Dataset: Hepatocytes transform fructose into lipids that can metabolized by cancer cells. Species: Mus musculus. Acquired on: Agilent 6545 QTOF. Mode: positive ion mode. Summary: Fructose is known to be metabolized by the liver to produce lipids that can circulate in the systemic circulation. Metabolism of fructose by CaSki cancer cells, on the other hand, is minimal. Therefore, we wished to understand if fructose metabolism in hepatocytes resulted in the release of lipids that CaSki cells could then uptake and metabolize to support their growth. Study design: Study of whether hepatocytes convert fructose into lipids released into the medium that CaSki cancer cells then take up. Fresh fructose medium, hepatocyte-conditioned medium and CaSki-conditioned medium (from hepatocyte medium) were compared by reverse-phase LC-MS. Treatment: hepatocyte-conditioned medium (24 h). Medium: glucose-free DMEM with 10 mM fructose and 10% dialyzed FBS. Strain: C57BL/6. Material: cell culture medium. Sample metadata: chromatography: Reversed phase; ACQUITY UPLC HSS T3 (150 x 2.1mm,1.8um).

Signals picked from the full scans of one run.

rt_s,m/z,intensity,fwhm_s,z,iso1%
413,264.9,3.8e2,11,-,-
413,632.8,3.0e2,10,-,-
413,1342.7,3.4e2,4,-,-
413,660.6,2.9e2,5,-,-
413,1188.7,2.5e2,5,-,-
414,501.4,4.5e2,2,-,-
415,660.7,3.5e2,9,-,-
415,440.4,3.0e2,3,-,-
415,892.5,4.3e2,87,-,-
416,1298.7,3.7e2,8,-,-
416,528.4,3.8e2,11,-,-
417,236.9,3.3e2,7,-,-
417,936.6,3.4e2,7,-,-
417,239.1,3.3e2,5,-,-
419,776.5,3.2e2,14,-,-
419,257.3,4.0e2,5,-,-
419,786.8,3.3e2,7,-,-
420,425.2,2.9e2,6,-,-
421,1342.7,2.8e2,6,-,-
421,484.4,4.1e2,27,-,-
423,214.9,4.4e2,10,-,-
423,394.4,4.1e2,16,-,-
423,411.2,5.6e2,7,-,-
423,390.9,3.5e2,6,-,-
424,515.4,2.4e2,7,-,-
426,722.5,2.3e2,4,-,-
426,672.4,3.0e2,13,-,-
428,936.6,3.2e2,7,-,-
429,501.4,3.6e2,5,-,-
429,634.5,3.3e2,5,-,-
430,236.9,3.2e2,4,-,-
431,1342.7,4.2e2,5,-,-
431,257.3,3.2e2,14,-,-
431,1188.7,2.3e2,3,-,-
431,264.9,3.4e2,17,-,-
431,628.4,2.7e2,4,-,-
432,524.4,4.4e2,7,-,-
432,440.4,2.9e2,5,-,-
432,660.8,3.1e2,7,-,-
433,521.3,3.6e2,3,-,-
433,515.4,3.0e2,5,-,-
433,528.4,3.4e2,17,-,-
433,952.6,3.3e2,16,-,-
433,1320.7,3.3e2,2,-,-
434,836.8,3.0e2,4,-,-
434,425.2,3.0e2,5,-,-
434,1012.7,3.1e2,12,-,-
435,292.3,4.6e2,7,-,-
435,632.8,3.1e2,12,-,-
437,908.6,4.2e2,10,-,-
437,588.8,3.5e2,8,-,-
438,214.9,4.7e2,16,-,-
438,236.9,3.6e2,6,-,-
438,1342.7,3.1e2,7,-,-
440,590.4,3.1e2,2,-,-
441,864.5,4.3e2,47,-,-
441,808.8,3.4e2,5,-,-
441,460.5,3.8e2,7,-,-
441,672.4,2.8e2,6,-,-
442,264.9,3.8e2,9,-,-
442,390.9,3.7e2,6,-,-
445,813.3,2.8e2,4,-,-
446,835.3,3.3e2,4,-,-
446,672.4,3.1e2,5,-,-
447,628.5,3.5e2,5,-,-
448,697.3,4.9e2,7,-,-
448,572.4,4.1e2,4,-,-
448,660.7,2.9e2,8,-,-
450,430.4,4.5e2,5,-,-
450,264.9,3.6e2,6,-,-
450,836.8,3.4e2,17,-,-
451,484.4,3.3e2,5,-,-
451,936.6,2.7e2,14,-,-
452,908.5,4.5e2,24,-,-
453,528.4,4.0e2,13,-,-
453,473.4,3.5e2,6,-,-
453,214.9,3.8e2,11,-,-
453,660.5,3.2e2,9,-,-
454,425.2,2.4e2,2,-,-
454,528.9,4.0e2,13,-,-
454,808.8,3.2e2,8,-,-
454,420.3,2.5e2,3,-,-
454,776.5,2.3e2,3,-,-
455,952.6,3.4e2,15,-,-
455,590.4,2.5e2,3,-,-
455,572.4,3.7e2,17,-,-
455,820.5,3.6e2,21,-,-
455,632.8,2.9e2,7,-,-
456,610.8,4.3e2,22,-,-
458,484.4,3.2e2,8,-,-
458,704.5,2.3e2,3,-,-
459,1320.7,3.4e2,25,-,-
460,430.4,6.0e2,7,-,-
460,836.8,3.4e2,20,-,-
460,634.5,3.5e2,6,-,-
461,236.9,3.5e2,8,-,-
462,584.5,5.6e2,16,-,-
462,473.4,4.2e2,7,-,-
462,540.4,5.0e2,16,-,-
462,716.4,4.3e2,96,-,-
462,1100.8,3.7e2,10,-,-
463,354.3,4.7e2,12,-,-
463,892.5,4.1e2,38,-,-
464,864.5,3.5e2,17,-,-
465,786.8,3.2e2,6,-,-
467,528.4,3.8e2,7,-,-
467,214.9,3.6e2,13,-,-
467,1342.7,3.0e2,3,-,-
467,660.5,3.0e2,4,-,-
467,284.3,3.0e2,4,-,-
467,808.8,2.4e2,5,-,-
468,660.7,3.8e2,3,-,-
470,770.5,4.4e2,5,-,-
470,496.4,5.2e2,19,-,-
470,672.4,2.9e2,5,-,-
471,521.3,4.6e2,4,-,-
471,565.4,3.3e2,4,-,-
472,632.8,3.2e2,7,-,-
472,456.8,2.5e2,5,-,-
473,390.9,4.1e2,2,-,-
474,434.8,3.9e2,26,-,-
474,572.4,3.3e2,4,-,-
474,528.4,4.6e2,4,-,-
475,808.8,2.6e2,4,-,-
476,285.2,5.6e2,6,-,-
476,908.6,4.5e2,20,-,-
476,610.8,4.3e2,101,-,-
477,820.5,3.4e2,9,-,-
477,390.9,3.6e2,4,-,-
480,672.4,3.3e2,5,-,-
480,660.5,2.5e2,7,-,-
480,572.4,3.6e2,13,-,-
480,456.8,2.9e2,6,-,-
480,776.5,2.7e2,6,-,-
481,660.8,3.9e2,13,-,-
481,632.8,3.8e2,23,-,-
482,452.4,4.3e2,16,-,-
483,265.3,3.0e2,4,-,-
483,228.2,3.0e2,6,-,-
483,528.9,3.2e2,5,-,-
484,864.5,2.8e2,3,-,-
485,236.9,4.8e2,3,-,-
485,484.4,3.8e2,9,-,-
485,1320.7,3.2e2,10,-,-
486,455.5,3.9e2,6,-,-
486,1188.7,2.4e2,2,-,-
487,390.9,3.5e2,8,-,-
487,588.8,3.5e2,9,-,-
487,830.7,2.5e2,3,-,-
487,214.9,3.2e2,6,-,-
490,336.3,4.3e2,4,-,-
490,1166.7,4.8e2,97,-,-
491,528.9,4.3e2,8,-,-
492,660.7,3.7e2,12,-,-
492,224.9,3.0e2,4,-,-
492,336.3,4.6e2,4,-,-
493,236.9,4.2e2,15,-,-
493,864.5,3.7e2,15,-,-
494,214.9,3.8e2,9,-,-
495,1100.8,3.2e2,4,-,-
497,1320.7,2.8e2,5,-,-
498,892.5,3.6e2,30,-,-
498,408.3,3.7e2,5,-,-
498,672.4,3.1e2,8,-,-
499,484.4,3.6e2,4,-,-
500,528.4,4.0e2,26,-,-
501,820.5,2.9e2,14,-,-
502,588.8,2.8e2,6,-,-
504,564.6,2.9e2,3,-,-
504,660.6,4.1e2,23,-,-
506,936.6,2.5e2,5,-,-
506,786.8,2.9e2,10,-,-
507,616.5,3.2e2,6,-,-
507,689.5,3.5e2,4,-,-
507,908.6,3.0e2,16,-,-
507,1100.8,2.4e2,5,-,-
508,452.4,2.9e2,4,-,-
508,563.6,6.5e2,65,-,-
508,214.9,3.0e2,3,-,-
509,588.8,4.0e2,5,-,-
509,632.8,2.9e2,5,-,-
509,257.3,4.3e2,68,-,-
509,864.5,4.0e2,18,-,-
510,281.3,2.4e2,4,-,-
511,390.9,3.8e2,4,-,-
512,456.8,3.9e2,22,-,-
513,528.4,4.1e2,10,-,-
514,660.7,4.8e2,31,-,-
514,667.5,3.4e2,8,-,-
514,265.3,3.3e2,5,-,-
514,484.4,3.6e2,14,-,-
515,668.0,3.3e2,4,-,-
515,1320.7,2.6e2,4,-,-
515,786.8,2.3e2,5,-,-
515,588.8,3.1e2,7,-,-
517,214.9,4.0e2,8,-,-
517,632.8,3.2e2,11,-,-
517,704.5,2.7e2,5,-,-
518,836.8,4.6e2,45,-,-
518,820.5,3.1e2,10,-,-
